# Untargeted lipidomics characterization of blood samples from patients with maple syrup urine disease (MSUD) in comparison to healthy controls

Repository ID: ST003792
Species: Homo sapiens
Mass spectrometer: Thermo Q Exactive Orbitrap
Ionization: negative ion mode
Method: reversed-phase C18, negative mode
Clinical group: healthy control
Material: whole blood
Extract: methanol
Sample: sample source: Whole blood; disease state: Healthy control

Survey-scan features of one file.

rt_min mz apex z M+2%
0.84 267.1351 1.2e4 - -
0.84 212.0934 9.6e3 - -
0.85 135.8936 1.8e4 - -
0.85 130.0497 1.5e4 - -
0.85 182.1179 1.5e4 - -
0.85 198.0776 1.3e4 - -
0.86 379.2493 8.3e4 1 -
0.86 412.9668 5.3e4 - -
0.86 175.0617 2.1e4 - -
0.86 174.0766 9.2e3 - -
0.86 368.9767 6.5e4 - -
0.86 317.9769 8.6e3 - -
0.87 194.0816 2.8e4 - -
0.87 255.1245 1.1e4 - -
0.88 134.0711 2.1e4 - -
0.88 397.2232 9.7e3 - -
0.88 218.1043 9.6e3 - -
0.88 148.0757 8.7e3 - -
0.89 150.0743 1.2e4 - -
0.89 164.8946 9.8e3 - -
0.89 476.2418 7.3e3 - -
0.90 279.1969 3.1e4 - -
0.90 458.2481 1.2e4 - -
0.90 142.9238 7.5e3 - -
0.91 235.9787 2.9e4 - -
0.91 213.0767 9.3e3 - -
0.91 289.1302 9.0e3 - -
0.91 208.9498 1.1e4 - -
0.91 132.8666 9.4e3 - -
0.91 140.0341 6.6e3 - -
0.92 200.0927 1.0e4 - -
0.93 222.0769 1.7e4 - -
0.93 185.1111 1.1e4 - -
0.94 556.2681 1.2e4 - -
0.94 256.1202 8.1e3 - -
0.94 132.9222 7.5e3 - -
0.95 359.2231 1.2e4 - -
0.95 197.1541 9.1e3 - -
0.95 174.9332 7.8e3 - -
0.95 327.1356 2.4e4 - -
0.95 255.0879 1.4e4 - -
0.95 346.0561 9.8e3 - -
0.95 159.0139 9.8e3 - -
0.96 322.1775 9.0e3 - -
0.96 432.1929 8.7e3 - -
0.96 226.1447 1.0e4 - -
0.96 465.2494 8.8e3 - -
0.96 267.1087 8.5e3 - -
0.97 180.0658 8.6e3 - -
0.97 327.2179 8.3e3 - -
0.97 219.1137 8.0e3 - -
0.98 323.2230 1.9e4 - -
0.98 297.0472 7.8e3 - -
0.98 634.3364 8.7e3 - -
0.98 173.0712 8.7e3 - -
0.99 255.1242 8.3e3 - -
1.00 325.2387 9.6e3 - -
1.00 277.1445 7.8e3 - -
1.00 286.9342 7.8e3 - -
1.00 150.0743 6.8e3 - -
1.01 309.2075 1.0e5 1 -
1.01 207.1386 4.3e4 - -
1.01 251.1402 6.7e3 - -
1.02 239.0596 3.0e5 - -
1.02 224.0272 5.4e4 - -
1.02 155.0452 1.1e4 - -
1.02 511.1830 7.8e3 - -
1.02 240.9683 7.3e3 - -
1.02 132.0290 6.9e3 - -
1.03 335.2232 2.4e5 1 -
1.03 240.0584 4.1e4 - -
1.03 241.0565 3.1e4 - -
1.03 163.0503 6.5e3 - -
1.04 295.1090 1.0e4 - -
1.04 286.1664 9.7e3 - -
1.04 377.2334 9.4e3 - -
1.04 231.1431 7.9e3 - -
1.04 202.0720 6.6e3 - -
1.05 451.3067 1.8e4 - -
1.05 181.0611 7.4e3 - -
1.06 431.3167 1.2e4 - -
1.06 493.2769 1.2e4 - -
1.06 365.2188 7.6e3 - -
1.07 236.9712 1.6e5 - -
1.07 255.2466 1.2e4 - -
1.07 476.2418 1.1e4 - -
1.07 297.1247 1.0e4 - -
1.07 534.2838 9.6e3 - -
1.08 202.0287 2.1e4 - -
1.08 281.2410 1.1e4 - -
1.09 249.1495 3.4e4 - -
1.09 570.3418 2.9e4 1 -
1.09 341.2699 6.9e3 - -
1.09 267.1968 2.7e4 - -
1.09 163.0755 7.6e3 - -
1.10 239.2016 7.6e3 - -
1.11 558.2841 2.2e4 - -
1.12 391.2858 4.7e4 1 -
1.12 560.2634 1.4e4 - -
1.12 258.1793 6.0e3 - -
